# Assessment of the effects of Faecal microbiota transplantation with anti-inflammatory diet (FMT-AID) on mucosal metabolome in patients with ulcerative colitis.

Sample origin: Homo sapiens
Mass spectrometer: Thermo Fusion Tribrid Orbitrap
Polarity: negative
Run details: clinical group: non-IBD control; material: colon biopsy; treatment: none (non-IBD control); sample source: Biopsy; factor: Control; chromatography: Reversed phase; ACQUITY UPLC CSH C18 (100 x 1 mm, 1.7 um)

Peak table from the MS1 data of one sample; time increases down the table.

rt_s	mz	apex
246	207.0776	1.9e4
246	465.1033	1.6e4
246	190.0510	1.3e4
246	275.0652	1.2e4
246	163.8973	6.6e3
246	103.9200	6.5e3
246	173.0082	6.1e3
248	475.1320	5.1e4
248	344.0403	1.2e4
248	321.0496	1.2e4
248	100.0038	8.3e3
248	328.9039	8.1e3
248	307.0339	7.1e3
248	188.0564	6.9e3
249	231.0446	5.2e4
249	146.9232	2.8e4
249	587.1260	2.1e4
249	328.0676	1.8e4
249	251.0787	1.5e4
249	396.0543	1.4e4
249	348.0872	1.0e4
249	236.9266	9.9e3
249	237.9078	7.1e3
249	410.0318	7.1e3
249	618.0859	7.1e3
249	421.8837	6.9e3
251	91.0054	4.3e4
251	255.0447	2.8e4
251	467.0914	1.5e4
251	328.0454	1.5e4
251	616.2462	1.2e4
251	125.0243	1.2e4
251	208.9346	1.0e4
251	85.0293	1.0e4
251	154.9186	9.7e3
251	213.8877	8.9e3
251	248.9189	8.1e3
251	240.9029	7.3e3
251	121.9439	6.7e3
251	219.9313	6.6e3
251	277.8769	5.3e3
253	571.1311	4.2e4
253	147.0661	3.6e4
253	175.0611	3.2e4
253	337.0445	3.0e4
253	311.0985	3.0e4
253	460.1076	1.8e4
253	437.0095	1.1e4
253	497.1021	1.0e4
253	348.0372	1.0e4
253	616.0913	8.4e3
253	181.0367	8.3e3
253	143.9353	7.6e3
253	238.8705	5.7e3
253	167.0349	5.5e3
253	216.0515	5.4e3
255	200.0564	2.2e4
255	191.0925	1.5e4
255	189.0768	1.4e4
255	126.0195	1.2e4
255	331.1625	9.6e3
255	415.0275	8.9e3
255	232.9446	8.7e3
255	112.9870	8.6e3
257	185.0431	5.3e4
257	89.0257	1.9e4
257	205.0354	1.8e4
257	89.0148	1.8e4
257	433.1231	1.6e4
257	158.0458	1.3e4
257	247.0137	1.2e4
257	261.9783	1.2e4
257	112.9720	7.9e3
257	237.0617	7.2e3
257	164.8954	6.7e3
258	114.9339	6.6e4
258	159.9390	4.3e4
258	277.0865	3.4e4
258	418.0972	1.7e4
258	261.0552	1.4e4
258	279.0989	1.4e4
258	430.9925	1.0e4
258	497.5689	8.8e3
258	180.0665	8.7e3
258	380.0156	6.4e3
258	199.0013	6.0e3
258	142.9247	5.3e3
260	360.0717	4.2e4
260	245.1144	3.0e4
260	161.9356	2.1e4
260	355.1248	1.7e4
260	159.0298	1.2e4
260	166.9432	9.3e3
260	173.0086	6.7e3
260	144.0301	5.4e3
262	481.0707	3.2e4
262	89.0256	1.8e4
262	310.0022	1.5e4
262	558.0648	1.4e4
262	376.9818	1.1e4
262	249.0494	1.1e4
262	358.9769	1.1e4
262	146.0458	9.8e3
262	351.0560	9.7e3
262	445.0075	9.5e3
262	188.0928	9.4e3
262	368.0341	8.9e3
262	152.9957	7.6e3
262	124.0072	6.1e3
264	232.0592	9.4e4
264	294.0298	8.3e4
264	308.9943	6.6e4
264	354.9998	3.8e4
264	362.0173	3.1e4
264	300.0467	2.2e4
264	312.0026	2.2e4
264	474.0733	1.9e4
264	430.0047	1.9e4
264	156.0665	1.8e4
264	360.9563	1.6e4
264	96.9613	1.6e4
264	404.9824	1.4e4
264	171.9469	1.4e4
264	118.9326	1.4e4
264	422.9875	1.4e4
264	166.9985	1.0e4
264	305.0183	8.7e3
264	497.9921	8.6e3
264	379.9899	7.3e3
264	368.1693	7.2e3
264	423.9883	7.0e3
264	490.9747	6.3e3
265	587.1262	5.0e4
265	128.9594	2.2e4
265	298.0699	2.2e4
265	300.1818	1.9e4
265	217.1194	1.6e4
265	140.0352	1.5e4
265	437.5826	1.5e4
265	173.0455	1.1e4
265	399.1510	1.1e4
265	158.9409	1.1e4
265	236.8780	9.1e3
265	244.1304	9.1e3
265	112.0039	8.6e3
265	132.0123	5.5e3
267	571.1311	7.6e4
267	91.0131	4.5e4
267	306.1383	1.9e4
267	284.9913	9.2e3
267	139.0035	9.0e3
267	192.0336	8.8e3
269	97.0657	5.2e4
269	395.0072	4.8e4
269	227.0538	3.6e4
269	490.9821	2.3e4
269	89.0337	1.8e4
269	244.0440	1.7e4
269	170.0458	1.6e4
269	397.0043	1.2e4
269	96.9705	1.0e4
269	116.9424	9.4e3
269	162.9823	6.8e3
269	218.9635	6.7e3
271	154.9747	2.0e4
271	141.0192	1.4e4
271	237.9304	9.7e3
271	302.1182	8.0e3
271	310.8706	7.6e3
271	470.2259	7.3e3
271	139.0148	6.7e3
271	154.9961	6.4e3
273	190.0179	4.9e4
273	673.0797	1.9e4
273	238.8915	7.5e3
273	201.9061	7.4e3
273	165.0418	7.4e3
273	174.9604	7.3e3
274	263.0093	7.5e4
274	388.0653	5.5e4
274	287.0887	3.7e4
274	149.0243	2.9e4
274	294.0846	2.2e4
274	304.0788	1.3e4
274	277.0599	1.2e4
274	241.0831	9.5e3
274	100.9257	5.8e3
276	275.8799	1.8e4
276	201.1245	1.7e4
276	120.0453	1.3e4
276	73.9704	1.1e4
276	221.0820	9.5e3
276	301.1519	9.3e3
276	150.9827	6.0e3
276	433.8718	5.9e3
278	205.0718	3.0e4
278	236.0929	2.1e4
278	394.1122	2.0e4
278	293.1145	1.5e4
278	226.9276	9.2e3
